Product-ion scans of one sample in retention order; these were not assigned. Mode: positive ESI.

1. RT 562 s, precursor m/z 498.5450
236.002	11
480.189	100
481.197	31
482.221	5

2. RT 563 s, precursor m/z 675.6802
213.997	4
232.006	6
444.083	3
639.305	6
640.309	9
657.360	100
658.281	52
659.335	16

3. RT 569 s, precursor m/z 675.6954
214.006	4
231.979	9
246.987	3
301.157	5
303.124	4
405.989	4
444.202	3
511.186	5
521.205	3
529.154	5
639.306	7
640.302	9
641.328	6
656.321	18
657.327	100
658.300	60
659.278	21
660.243	5

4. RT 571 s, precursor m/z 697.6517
323.925	18
432.937	36
434.929	100
438.029	26
466.134	18
507.119	13
550.322	17
551.152	41
568.295	16
569.271	81
582.321	13
652.293	79
653.325	33
654.267	32
678.327	40
679.369	51
680.349	90
681.343	54

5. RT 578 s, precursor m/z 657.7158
213.955	8
232.001	28
301.123	12
356.999	9
361.255	8
375.102	9
408.052	12
426.097	18
451.027	8
497.229	10
511.197	38
512.215	10
611.258	9
622.234	10
638.246	26
639.350	36
640.291	100
641.332	23

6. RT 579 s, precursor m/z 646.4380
213.935	15
232.012	41
289.047	43
345.131	19
363.064	15
364.117	18
366.998	17
414.055	17
416.147	28
499.128	24
501.228	18
517.204	23
600.223	26
610.287	21
627.230	61
628.219	100
629.275	45
630.275	58

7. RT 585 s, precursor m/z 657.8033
232.011	33
281.956	8
283.056	16
301.032	12
384.137	13
398.138	17
408.110	8
426.111	33
479.063	8
497.132	11
511.214	47
512.166	17
531.109	23
622.273	22
623.183	8
639.317	61
640.282	100
641.270	46

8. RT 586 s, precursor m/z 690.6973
247.001	15
301.146	4
426.094	3
511.249	4
529.259	7
536.256	3
626.407	3
644.347	5
645.341	38
646.325	15
654.338	7
655.302	4
671.445	5
672.321	100
673.317	44
674.247	9

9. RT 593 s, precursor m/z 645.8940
213.939	20
231.962	56
283.022	15
289.092	31
303.126	60
327.077	15
345.127	27
363.066	16
414.017	19
416.157	26
499.220	26
500.161	13
501.248	14
610.374	14
627.303	48
628.270	100
629.327	47
630.265	40

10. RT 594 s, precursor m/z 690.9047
336.013	8
350.010	9
351.958	17
366.043	11
579.214	15
612.253	100
634.280	14
645.306	38
646.326	19
647.340	32
654.280	9
655.343	10
659.365	10
671.324	14
672.314	74
673.342	26
674.280	36
675.273	8

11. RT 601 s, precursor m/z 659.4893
213.990	9
231.985	25
282.986	10
303.126	39
304.139	12
359.118	18
377.038	17
400.125	7
428.090	22
495.198	8
513.225	18
514.229	9
612.255	14
613.228	8
624.233	6
641.349	32
642.293	100
643.331	29

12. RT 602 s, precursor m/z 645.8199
199.981	8
217.977	21
268.951	9
303.144	47
359.127	25
362.975	9
377.101	10
410.092	9
428.083	19
459.102	7
481.167	7
499.169	10
609.247	10
610.280	7
627.278	33
628.283	100
629.228	37
630.252	10

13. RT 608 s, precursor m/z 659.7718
213.972	11
215.008	13
231.992	28
282.956	10
303.212	36
304.214	7
359.083	11
360.102	9
377.064	20
428.107	29
450.967	6
495.167	12
512.949	8
513.210	18
641.360	34
642.296	100
643.315	46
644.280	7

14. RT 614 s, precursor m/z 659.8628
213.981	14
232.001	48
303.134	61
304.148	11
359.095	20
377.099	19
384.132	7
400.160	15
410.153	7
428.095	22
430.086	18
495.195	9
513.230	21
624.323	13
641.338	30
642.284	100
643.340	41
644.302	25

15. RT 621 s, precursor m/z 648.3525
217.998	9
307.998	38
308.980	6
322.009	24
336.004	51
337.013	12
350.003	28
421.071	16
435.038	38
449.003	7
463.061	28
464.046	7
521.130	48
522.145	11
535.122	100
536.133	24
549.187	17
563.193	31

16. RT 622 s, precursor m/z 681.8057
305.941	10
404.995	17
406.970	11
424.152	10
534.284	13
535.242	54
536.227	31
537.272	31
539.198	22
553.242	78
554.241	32
555.278	51
636.302	94
637.303	43
638.337	53
664.322	100
665.307	35
666.336	35

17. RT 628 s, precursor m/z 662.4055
217.994	13
321.978	4
336.002	84
337.005	17
350.006	3
353.982	9
435.075	3
449.032	31
450.077	4
463.981	3
549.175	100
550.152	18
644.369	5

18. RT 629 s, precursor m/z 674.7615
247.010	83
297.931	17
303.180	62
304.152	14
359.084	25
377.129	25
400.109	23
410.125	15
428.106	46
429.126	14
495.183	20
513.212	66
514.210	23
520.248	22
628.294	17
638.278	13
656.318	100
657.356	37

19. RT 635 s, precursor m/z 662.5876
218.003	13
232.982	5
236.021	3
303.171	5
335.986	90
336.977	15
353.995	12
412.134	9
430.111	11
449.078	35
450.106	6
501.222	5
549.157	100
550.155	22
551.213	5
573.227	7
644.251	14
645.264	6

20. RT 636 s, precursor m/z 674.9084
246.984	69
297.903	11
303.107	67
359.072	26
377.151	29
400.086	12
428.098	26
429.123	19
465.993	12
495.205	20
513.250	59
514.182	20
515.177	12
520.143	24
638.312	19
656.312	100
657.338	38
658.287	17

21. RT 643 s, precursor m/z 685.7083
196.044	10
209.968	3
213.989	4
527.148	3
640.297	100
641.244	32
642.255	5

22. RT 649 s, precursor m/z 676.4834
196.032	4
217.995	9
231.997	6
335.986	81
336.993	11
337.958	4
350.033	34
350.999	10
354.003	6
367.969	5
449.073	13
463.068	30
464.153	8
549.188	50
550.190	11
563.206	100
564.201	28

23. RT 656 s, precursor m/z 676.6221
217.980	12
232.003	5
236.030	3
336.023	83
336.999	17
350.007	47
351.026	10
353.989	10
368.027	4
449.084	14
450.063	4
463.075	28
464.068	6
549.186	51
550.154	8
563.215	100
564.219	27
565.236	3

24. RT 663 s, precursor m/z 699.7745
196.021	6
210.051	10
214.030	4
441.070	3
626.310	4
654.345	100
655.244	34
656.301	5

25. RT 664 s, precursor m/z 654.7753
196.030	69
197.071	9
210.027	100
211.011	9
214.003	53
215.012	6
227.995	24
229.035	5
314.003	6
427.058	14
441.064	30
442.091	6
527.155	20
528.133	9
541.189	38
542.137	8
626.273	22
627.288	5

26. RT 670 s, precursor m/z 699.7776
196.052	4
210.026	10
214.005	4
654.289	100
655.285	30
656.289	4

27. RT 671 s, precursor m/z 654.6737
196.055	84
197.049	8
210.012	100
211.087	14
213.993	57
214.961	6
228.040	26
314.099	13
427.015	10
441.086	18
442.048	9
445.057	5
527.119	32
528.195	12
541.171	45
542.139	15
626.249	26
627.309	6

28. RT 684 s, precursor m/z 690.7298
217.978	5
232.062	11
336.025	38
337.036	9
350.021	87
351.043	17
352.033	4
353.996	5
368.024	8
463.089	30
464.131	5
477.128	17
478.102	4
563.211	100
564.184	30
565.190	6
577.211	59
578.208	11

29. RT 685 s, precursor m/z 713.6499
210.057	20
228.046	6
441.112	3
459.064	4
668.354	100
669.281	37
670.318	4

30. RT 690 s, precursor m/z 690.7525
217.993	4
231.992	21
233.049	4
249.993	6
335.992	40
336.998	9
349.986	84
350.987	17
354.003	5
368.028	10
463.074	29
464.057	4
477.084	16
563.195	100
564.207	26
565.128	4
577.191	54
578.228	12

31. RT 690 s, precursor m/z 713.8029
210.046	20
228.021	6
541.202	4
640.313	4
668.334	100
669.289	39
670.349	4

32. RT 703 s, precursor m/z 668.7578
196.017	18
200.003	6
210.049	100
211.079	9
214.012	13
228.015	33
328.011	4
441.068	16
455.135	8
459.096	3
541.151	27
542.175	9
555.168	8
640.265	9

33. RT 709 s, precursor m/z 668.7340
196.026	18
199.991	4
210.023	100
211.047	10
214.027	17
228.016	34
229.085	5
327.990	3
441.039	20
455.121	8
459.063	3
541.186	36
542.156	8
555.236	14
640.358	12
641.319	5
663.356	8
664.362	5

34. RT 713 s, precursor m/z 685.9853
668.349	100
669.299	51
670.310	13

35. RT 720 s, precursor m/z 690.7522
218.035	6
231.976	14
336.013	53
336.999	7
350.023	94
351.018	15
354.020	6
367.973	7
463.064	19
464.035	4
477.100	13
478.164	4
481.065	4
563.196	100
564.197	25
565.273	4
577.210	53
578.213	13

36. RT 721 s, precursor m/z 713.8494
210.048	15
228.048	4
441.103	3
541.173	4
668.334	100
669.275	32
670.338	5

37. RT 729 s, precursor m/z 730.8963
221.001	5
298.946	4
308.968	3
343.127	5
415.031	4
503.120	21
625.356	5
669.382	7
712.935	7
713.393	100
714.376	23
715.398	4

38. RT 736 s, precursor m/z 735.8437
343.991	7
456.991	7
480.078	6
513.147	5
517.053	5
527.210	6
571.219	5
617.116	5
629.519	6
635.301	5
653.116	6
654.339	100
655.251	10
656.272	5
693.403	7
716.377	5
717.361	7
718.503	6

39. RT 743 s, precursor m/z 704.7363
231.981	13
350.008	87
351.043	17
368.024	12
477.111	20
478.107	4
577.227	100
578.212	22

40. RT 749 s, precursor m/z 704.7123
231.995	16
249.997	4
350.026	93
350.973	16
351.971	3
368.081	9
477.112	29
478.081	7
577.199	100
578.201	25
579.222	5

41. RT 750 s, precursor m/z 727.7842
210.004	18
211.021	4
228.005	5
435.108	4
455.117	3
555.198	5
682.314	100
683.300	33

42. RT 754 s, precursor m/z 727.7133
210.024	21
228.024	8
435.164	6
453.109	5
455.087	5
555.242	6
682.347	100
683.290	36
684.341	5

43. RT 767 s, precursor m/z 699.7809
429.115	7
654.343	16
655.317	7
681.705	3
682.346	100
683.333	63
684.305	7

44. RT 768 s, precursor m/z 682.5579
209.997	100
210.110	29
228.062	42
311.226	23
328.115	28
424.960	18
473.151	22
507.127	20
553.099	42
555.123	100
556.202	20
601.415	19
621.435	20
637.221	26
650.417	19
663.075	19
664.424	40
665.313	35

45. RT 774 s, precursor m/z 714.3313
210.020	8
210.956	7
220.919	5
370.995	10
459.053	34
609.355	8
610.173	5
653.339	5
667.486	6
668.311	52
669.314	26
670.305	7
690.396	6
690.918	8
696.271	12
696.817	6
697.389	100
698.416	27

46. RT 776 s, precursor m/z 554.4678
176.898	23
268.148	10
270.162	9
271.191	8
283.002	34
284.133	10
298.158	24
311.156	39
313.035	14
313.840	8
327.025	24
507.192	100
508.168	44
509.255	18
532.976	8
535.159	8
537.243	83
538.186	55

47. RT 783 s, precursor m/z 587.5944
324.303	25
451.215	30
497.113	91
498.216	100
499.303	42
505.071	95
513.292	38
525.281	55
532.241	29
540.679	32
543.225	44
552.288	51
567.977	30
568.255	24
568.434	30
569.200	54
570.362	79
585.146	26

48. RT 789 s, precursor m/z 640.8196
221.042	6
255.017	6
283.154	100
284.259	10
284.937	11
384.076	7
471.250	8
489.228	6
529.391	6
557.175	11
558.966	15
561.568	9
565.272	7
596.270	6
607.085	9
622.312	16
623.080	6
623.974	6

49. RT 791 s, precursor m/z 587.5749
272.930	69
346.841	75
348.909	100
393.152	67
395.116	54
405.205	79
443.866	56
455.209	51
492.991	87
496.122	69
503.993	43
505.053	42
513.134	46
523.170	55
523.334	46
555.191	52
557.232	68
569.357	64

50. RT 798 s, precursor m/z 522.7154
270.179	81
271.177	15
296.191	7
298.199	100
299.152	11
299.337	5
477.184	4

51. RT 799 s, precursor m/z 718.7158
246.011	12
317.030	12
349.907	19
363.967	42
477.024	12
490.979	12
503.053	11
563.224	12
591.254	100
592.347	23
604.276	18
629.305	12
635.173	19
637.472	12
640.167	13
643.541	11
659.353	17
662.334	11

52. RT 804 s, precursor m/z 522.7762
210.872	7
238.991	8
268.077	6
270.206	100
271.197	7
283.199	4
283.930	7
298.226	78
299.168	11
300.195	7
325.022	5
445.184	5
453.230	6
462.022	5
476.982	7
477.193	12
495.366	7
506.263	11

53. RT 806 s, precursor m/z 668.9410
283.097	100
311.142	62
312.028	14
312.272	17
327.022	13
352.867	15
410.147	13
465.991	17
498.970	17
607.147	13
622.522	19
623.356	13
624.352	18
627.241	13
633.392	36
650.991	14
653.337	37
667.422	16

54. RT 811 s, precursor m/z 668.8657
283.167	69
311.116	49
412.053	22
444.866	19
453.155	19
471.091	28
476.553	22
499.210	100
527.332	16
565.241	16
585.206	61
585.937	16
586.199	20
606.991	19
623.180	17
631.236	32
632.362	21
650.366	32

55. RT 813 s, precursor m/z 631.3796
207.022	32
314.898	37
333.053	30
473.068	98
477.084	30
488.303	45
495.022	49
501.084	33
513.240	27
522.305	33
535.303	54
559.118	28
579.272	28
587.204	42
595.491	30
613.423	77
614.199	31
629.298	100

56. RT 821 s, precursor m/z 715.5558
234.897	50
395.053	27
401.084	25
456.959	25
459.214	21
551.491	25
555.198	48
592.428	40
595.107	20
632.678	36
641.210	20
642.220	36
668.291	21
669.277	100
670.241	66
697.295	48
699.268	32
715.547	71

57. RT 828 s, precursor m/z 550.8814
167.897	4
179.121	7
246.834	4
296.136	10
298.185	100
299.165	17
353.023	6
433.088	6
444.209	3
450.116	4
470.048	3
479.022	3
505.211	9
516.210	4
532.342	11
534.504	4
534.727	6
535.324	3

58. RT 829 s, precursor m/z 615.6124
221.007	6
235.959	3
314.835	5
414.965	14
458.964	4
499.272	3
534.954	4
557.274	100
558.228	27
571.294	7
584.362	3
597.374	5
598.335	7

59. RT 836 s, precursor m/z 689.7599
232.051	49
232.959	36
336.007	64
350.068	74
406.991	38
444.022	28
563.208	68
571.337	28
577.257	100
578.213	29
594.649	45
603.406	49
607.304	59
615.303	30
616.302	42
637.366	33
670.523	31
671.336	86

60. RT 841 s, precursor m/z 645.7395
245.960	30
350.865	55
418.916	25
423.014	41
446.209	25
459.115	28
468.272	43
475.393	25
485.213	64
556.149	33
565.129	100
577.303	28
583.324	31
609.397	49
626.272	47
627.491	30
628.080	27
629.430	42

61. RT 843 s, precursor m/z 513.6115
214.897	29
219.020	10
223.864	9
232.833	8
247.927	13
256.119	11
261.115	31
327.115	36
329.952	15
394.116	13
399.210	26
422.303	20
431.208	10
433.116	34
435.116	28
440.150	14
495.023	100
496.240	25

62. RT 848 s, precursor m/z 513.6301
241.866	20
255.147	18
283.084	21
290.143	4
327.018	93
402.303	36
405.897	12
410.053	46
427.228	3
430.959	100
436.174	8
469.147	26
495.111	10
495.336	41
497.084	34

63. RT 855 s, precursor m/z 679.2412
225.022	14
252.975	15
306.960	14
323.136	21
377.074	23
379.104	74
380.150	20
386.865	18
505.084	17
550.007	34
564.275	25
596.992	16
617.303	21
632.178	16
659.352	15
661.568	17
662.155	15
677.321	100

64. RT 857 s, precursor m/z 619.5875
222.834	4
228.053	4
229.959	7
309.022	5
377.083	5
419.022	6
457.990	6
478.272	4
499.178	5
503.147	11
531.178	9
537.191	100
538.178	62
539.177	33
587.185	17
596.147	6
601.449	15
603.276	27

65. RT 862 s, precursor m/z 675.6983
285.014	33
335.920	74
349.946	31
388.952	97
418.734	28
419.010	37
419.964	26
420.866	32
463.088	25
541.226	100
542.195	60
551.209	35
555.275	49
563.161	33
564.202	30
615.344	21
645.349	41
657.396	44

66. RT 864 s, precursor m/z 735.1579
501.187	20
502.211	29
504.213	5
519.086	16
520.149	11
532.919	8
534.994	7
571.148	7
607.523	6
615.357	13
651.030	6
651.340	6
654.288	100
655.196	20
656.087	8
675.135	8
733.391	8
733.576	13

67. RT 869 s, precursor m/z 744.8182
607.198	7
607.388	4
608.322	4
609.215	4
663.338	100
664.371	46
665.423	10

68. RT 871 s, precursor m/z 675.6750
333.772	12
336.000	100
337.008	19
338.960	12
354.053	18
362.804	16
463.211	27
477.179	34
533.360	34
555.197	63
557.240	14
558.272	17
563.232	47
576.377	12
594.902	12
609.178	12
656.929	18
657.154	19

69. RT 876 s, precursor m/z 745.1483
552.130	4
584.241	10
607.172	8
607.382	7
608.343	7
663.354	100
664.372	68
665.012	5
665.332	18
666.403	5

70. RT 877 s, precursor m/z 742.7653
607.340	13
608.352	10
663.360	100
664.374	38

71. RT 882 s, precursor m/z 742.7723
607.303	13
608.206	5
608.425	3
663.393	100
664.339	38

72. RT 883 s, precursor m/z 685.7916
274.963	76
371.016	42
391.053	52
404.928	36
429.013	61
455.170	42
554.204	53
605.448	41
640.225	88
641.220	100
649.866	33
661.992	60
662.556	33
667.085	47
667.442	48
668.309	57
669.283	61
684.244	46

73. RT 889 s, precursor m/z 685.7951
220.959	21
284.022	38
330.396	18
414.974	35
429.083	38
493.210	18
513.193	33
528.616	77
582.616	56
603.170	56
640.222	32
641.303	35
648.348	52
657.397	38
668.310	100
669.153	37
669.393	20
684.273	25

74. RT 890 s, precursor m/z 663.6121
334.991	4
336.112	4
392.928	4
432.023	5
465.960	6
495.090	16
496.166	12
497.057	4
549.151	11
550.143	8
551.176	73
552.210	37
581.460	4
607.286	100
608.339	35
609.185	5
619.393	4
623.459	4

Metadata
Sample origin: Fungi
Instrument: amaZon X
Preparation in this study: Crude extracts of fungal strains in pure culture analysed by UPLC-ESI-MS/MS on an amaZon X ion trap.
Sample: material: crude extract of pure fungal culture; method: UPLC-ESI-MS/MS, amaZon X; setting: root endosphere isolate
Project: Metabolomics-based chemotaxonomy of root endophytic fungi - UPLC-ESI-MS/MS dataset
